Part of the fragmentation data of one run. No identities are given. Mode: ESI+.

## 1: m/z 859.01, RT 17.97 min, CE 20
859.00: 392
695.00: 455
612.99: 182
597.03: 114
532.99: 125
532.00: 141
530.99: 999
515.02: 387
448.99: 594
433.01: 302
366.98: 191
284.98: 284

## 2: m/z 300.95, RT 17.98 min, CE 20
138.94: 146
136.95: 999

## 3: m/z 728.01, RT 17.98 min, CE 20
613.00: 231
530.99: 716
515.02: 952
448.99: 695
433.01: 887
284.98: 999
269.01: 801
187.00: 242

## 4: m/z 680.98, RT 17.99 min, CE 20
679.02: 166
597.02: 102
530.99: 52
516.98: 66
516.02: 108
515.02: 844
434.01: 68
433.01: 532
351.01: 150
284.98: 100
270.01: 75
269.00: 999
187.00: 84
105.00: 58

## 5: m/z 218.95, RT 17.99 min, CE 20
136.95: 999
105.00: 438

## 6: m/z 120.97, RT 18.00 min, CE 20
81.03: 999

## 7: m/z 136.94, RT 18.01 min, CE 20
81.04: 999

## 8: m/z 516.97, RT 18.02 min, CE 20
515.02: 71
434.02: 47
433.01: 394
351.01: 125
284.98: 43
270.01: 62
269.01: 999
187.00: 636
120.97: 44
105.00: 457

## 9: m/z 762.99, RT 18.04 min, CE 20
761.03: 270
679.02: 144
598.98: 133
597.02: 549
530.99: 95
516.98: 97
515.02: 620
448.99: 149
434.97: 108
434.02: 143
433.01: 999
351.01: 201
284.98: 201
269.00: 757

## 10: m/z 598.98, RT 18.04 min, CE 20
597.02: 39
516.02: 52
515.02: 297
448.99: 42
434.97: 51
434.01: 64
433.01: 530
351.01: 57
284.98: 103
270.96: 42
270.01: 72
269.01: 999
187.00: 256
105.00: 132

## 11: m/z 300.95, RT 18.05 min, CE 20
218.95: 38
138.94: 130
136.95: 999
120.97: 40

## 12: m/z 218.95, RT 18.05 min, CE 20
138.94: 163
136.95: 999
105.00: 130

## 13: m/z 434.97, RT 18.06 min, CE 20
284.98: 42
270.01: 63
269.01: 663
202.98: 35
187.00: 537
120.97: 64
105.00: 999

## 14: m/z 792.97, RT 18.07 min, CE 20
792.97: 376
628.97: 665
613.00: 260
546.97: 630
530.99: 756
515.02: 321
464.96: 583
448.99: 985
433.01: 415
382.96: 341
366.99: 269
300.95: 837
284.98: 999
269.01: 312

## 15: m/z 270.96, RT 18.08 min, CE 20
187.00: 93
105.00: 999

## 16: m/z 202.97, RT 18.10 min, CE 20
122.97: 128
120.97: 999
105.00: 418

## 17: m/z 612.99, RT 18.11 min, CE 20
612.99: 67
530.99: 265
515.02: 85
450.99: 76
448.99: 590
433.01: 103
366.98: 92
300.95: 71
286.98: 90
285.98: 70
284.98: 999
269.01: 270
202.98: 244
120.97: 195

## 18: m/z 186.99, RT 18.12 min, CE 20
105.00: 999

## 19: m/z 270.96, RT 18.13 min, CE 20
187.00: 104
105.00: 999

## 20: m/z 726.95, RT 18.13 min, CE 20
562.94: 753
546.96: 659
480.93: 361
464.96: 578
448.99: 596
433.01: 532
382.96: 341
300.95: 999
284.98: 807
269.01: 350
218.95: 328

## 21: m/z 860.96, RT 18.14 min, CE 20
860.97: 250
859.02: 492
695.00: 418
613.00: 258
546.96: 334
532.95: 223
531.99: 290
530.99: 999
516.97: 208
515.01: 401
464.96: 235
448.99: 687
433.01: 272
284.98: 337

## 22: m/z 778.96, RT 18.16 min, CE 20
777.00: 250
695.00: 154
614.95: 144
612.99: 417
530.99: 547
515.02: 175
464.96: 210
450.95: 167
448.99: 999
433.01: 226
366.99: 252
300.95: 201
284.98: 832
269.00: 164

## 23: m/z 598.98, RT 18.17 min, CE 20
516.97: 67
515.02: 275
448.99: 85
434.97: 137
433.01: 434
351.01: 59
284.98: 238
270.96: 116
270.01: 66
269.00: 999
202.98: 87
187.00: 194
120.97: 68
105.00: 112

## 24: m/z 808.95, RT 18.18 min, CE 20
546.96: 743
530.99: 501
480.93: 487
464.96: 955
448.99: 456
382.96: 456
300.95: 999
284.98: 563

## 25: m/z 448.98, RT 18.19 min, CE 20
366.98: 45
300.95: 52
286.98: 77
286.94: 56
285.98: 48
284.98: 999
269.01: 116
202.98: 537
187.00: 97
136.95: 193
122.97: 45
122.93: 50
120.97: 777
105.00: 163

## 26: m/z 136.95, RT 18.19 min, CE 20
81.04: 999

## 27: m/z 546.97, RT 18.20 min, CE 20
546.97: 95
466.96: 101
464.96: 450
448.99: 303
382.96: 351
302.95: 123
300.95: 829
284.98: 778
218.95: 438
202.98: 495
187.00: 96
138.94: 138
136.95: 999
120.97: 286

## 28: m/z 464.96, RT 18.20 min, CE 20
382.96: 38
302.95: 77
301.96: 40
300.95: 459
284.98: 197
218.95: 222
202.98: 124
187.00: 34
138.94: 159
136.95: 999
120.97: 151
105.00: 30

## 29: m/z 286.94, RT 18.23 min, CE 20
202.98: 113
136.95: 132
122.97: 95
122.93: 68
120.97: 999
105.00: 125

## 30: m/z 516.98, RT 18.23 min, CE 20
515.01: 60
448.99: 59
434.97: 124
433.01: 357
351.01: 181
284.98: 289
270.96: 243
270.01: 74
269.01: 999
202.97: 210
187.00: 708
136.94: 123
120.97: 168
105.00: 411

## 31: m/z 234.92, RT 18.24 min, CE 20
136.95: 999

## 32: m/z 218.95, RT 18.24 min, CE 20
138.94: 122
136.95: 999
98.98: 82

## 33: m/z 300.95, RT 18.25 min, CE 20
218.95: 37
138.94: 108
136.95: 999
120.97: 54

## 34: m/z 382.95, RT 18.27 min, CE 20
300.95: 143
284.98: 120
218.95: 214
202.98: 123
138.94: 117
136.95: 999
120.97: 205

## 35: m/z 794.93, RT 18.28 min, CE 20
628.97: 515
530.99: 538
464.96: 593
448.99: 809
300.95: 999
284.98: 644

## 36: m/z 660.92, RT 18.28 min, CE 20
562.94: 480
480.94: 409
464.96: 354
316.93: 548
300.95: 999
284.98: 353
218.95: 472
136.94: 983

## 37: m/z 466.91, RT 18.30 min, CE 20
316.93: 39
302.95: 76
300.95: 365
286.94: 34
284.98: 182
218.95: 238
202.98: 106
138.94: 148
137.95: 40
136.95: 999
122.93: 68
120.97: 160

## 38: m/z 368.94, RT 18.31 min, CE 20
286.98: 59
284.98: 478
269.01: 170
218.95: 62
202.98: 585
187.00: 191
136.95: 432
122.97: 86
122.93: 153
120.97: 999
105.00: 400

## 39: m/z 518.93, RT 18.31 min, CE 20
448.99: 255
434.97: 401
352.97: 238
284.98: 999
270.96: 653
269.01: 281
254.99: 235
202.98: 608
187.00: 238
136.95: 403
120.97: 803

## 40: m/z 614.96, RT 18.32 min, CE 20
530.99: 241
516.97: 96
464.96: 144
450.95: 220
448.99: 506
366.98: 119
300.95: 226
286.94: 186
284.98: 999
270.96: 129
269.00: 210
202.98: 294
136.95: 300
120.97: 133

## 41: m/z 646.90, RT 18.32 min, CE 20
562.94: 191
548.92: 200
546.97: 352
480.93: 400
464.96: 388
316.93: 404
300.95: 999
284.98: 573
218.95: 421
136.95: 538
122.93: 251

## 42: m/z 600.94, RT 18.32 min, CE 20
516.97: 270
448.99: 497
434.97: 396
300.95: 272
286.94: 251
284.98: 999
270.96: 658
202.98: 333
136.95: 409
120.97: 334

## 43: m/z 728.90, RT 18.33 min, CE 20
562.94: 473
546.96: 278
480.94: 295
464.96: 385
382.95: 361
316.93: 324
300.95: 999
284.98: 310

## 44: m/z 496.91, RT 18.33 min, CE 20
316.93: 317
300.95: 215
269.01: 159
234.92: 171
218.95: 246
136.95: 999

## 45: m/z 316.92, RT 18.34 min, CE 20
138.94: 120
136.95: 999

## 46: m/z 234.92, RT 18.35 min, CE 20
136.95: 999

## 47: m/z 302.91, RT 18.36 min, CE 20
218.95: 41
138.94: 216
136.95: 999
122.93: 57
120.97: 39

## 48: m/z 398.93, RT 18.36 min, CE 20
316.93: 91
300.95: 122
234.92: 63
220.95: 60
218.95: 250
138.94: 168
136.95: 999

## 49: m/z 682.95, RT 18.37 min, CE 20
284.98: 999

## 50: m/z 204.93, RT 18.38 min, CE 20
120.97: 999

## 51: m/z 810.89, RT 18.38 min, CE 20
300.95: 999

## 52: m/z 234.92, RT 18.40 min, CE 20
136.95: 999

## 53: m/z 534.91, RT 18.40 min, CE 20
450.94: 286
300.95: 468
286.94: 369
284.98: 440
270.96: 261
218.95: 209
202.98: 321
136.95: 999
122.93: 264
120.97: 353

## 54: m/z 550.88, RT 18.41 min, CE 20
300.95: 530
286.94: 258
218.95: 420
138.94: 220
136.95: 999

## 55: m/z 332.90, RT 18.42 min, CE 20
136.95: 999

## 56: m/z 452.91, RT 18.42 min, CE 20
300.95: 180
286.94: 404
218.95: 174
138.94: 262
136.95: 999
122.93: 351
120.97: 175

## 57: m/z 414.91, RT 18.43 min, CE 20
316.93: 193
218.95: 264
136.95: 999

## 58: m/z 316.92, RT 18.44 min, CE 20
138.94: 168
136.95: 999

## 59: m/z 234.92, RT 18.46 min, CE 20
136.95: 999

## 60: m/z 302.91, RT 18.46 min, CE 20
218.95: 46
138.94: 153
136.95: 999
122.93: 70
120.97: 50

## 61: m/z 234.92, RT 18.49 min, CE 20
136.95: 999

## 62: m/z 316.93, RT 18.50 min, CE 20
138.94: 145
136.95: 999
122.93: 69

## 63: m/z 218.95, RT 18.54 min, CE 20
138.94: 116
136.95: 999
98.98: 171

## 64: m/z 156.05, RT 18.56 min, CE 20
156.05: 999
98.98: 999

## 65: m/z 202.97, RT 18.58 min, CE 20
120.97: 999

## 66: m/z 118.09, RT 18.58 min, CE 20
118.09: 999

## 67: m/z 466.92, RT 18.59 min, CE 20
300.95: 301
136.95: 999
122.93: 336

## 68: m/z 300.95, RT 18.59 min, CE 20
138.94: 107
136.95: 999

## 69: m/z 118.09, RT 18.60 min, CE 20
118.09: 999

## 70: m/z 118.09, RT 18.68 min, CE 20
118.09: 999

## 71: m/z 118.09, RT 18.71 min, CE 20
118.09: 999

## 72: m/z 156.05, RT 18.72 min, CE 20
98.98: 999

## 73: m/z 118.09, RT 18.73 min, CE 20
118.09: 999

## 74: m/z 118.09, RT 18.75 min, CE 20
118.09: 999

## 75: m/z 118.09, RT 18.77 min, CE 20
118.09: 999

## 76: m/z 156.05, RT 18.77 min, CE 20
98.98: 999

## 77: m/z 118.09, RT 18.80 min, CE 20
118.09: 999

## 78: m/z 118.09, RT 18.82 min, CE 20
118.09: 999

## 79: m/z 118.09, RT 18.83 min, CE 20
118.09: 999

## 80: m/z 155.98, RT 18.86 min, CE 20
98.98: 999

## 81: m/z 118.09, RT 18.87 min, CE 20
118.09: 999

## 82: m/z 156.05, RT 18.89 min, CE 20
98.98: 999

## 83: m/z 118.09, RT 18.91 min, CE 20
118.09: 999
72.08: 634

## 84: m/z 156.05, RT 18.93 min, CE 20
98.98: 999

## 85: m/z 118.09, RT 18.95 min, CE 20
118.09: 999

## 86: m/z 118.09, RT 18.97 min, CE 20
118.09: 999

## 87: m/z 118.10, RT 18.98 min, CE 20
118.09: 999

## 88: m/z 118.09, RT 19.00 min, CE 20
118.09: 999

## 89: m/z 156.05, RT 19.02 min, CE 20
98.98: 999

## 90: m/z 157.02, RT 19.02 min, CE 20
98.98: 999

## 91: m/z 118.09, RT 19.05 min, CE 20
118.09: 999

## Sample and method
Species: Homo sapiens
Instrument: Bruker Impact II QqTOF
Study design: Serum metabolomics of adults with NAFLD-related cirrhosis, grouped as compensated or decompensated at baseline. The study asks whether serum metabolic signatures support gut microbial signatures of hepatic decompensation.
This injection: clinical group: compensated NAFLD-related cirrhosis; method: HILIC; SeQuant ZIC-pHILIC Column; Bruker Impact II QqTOF; material: serum; chromatography: HILIC; SeQuant ZIC-pHILIC Column
Project: Cirrhosis-related metabolomics study
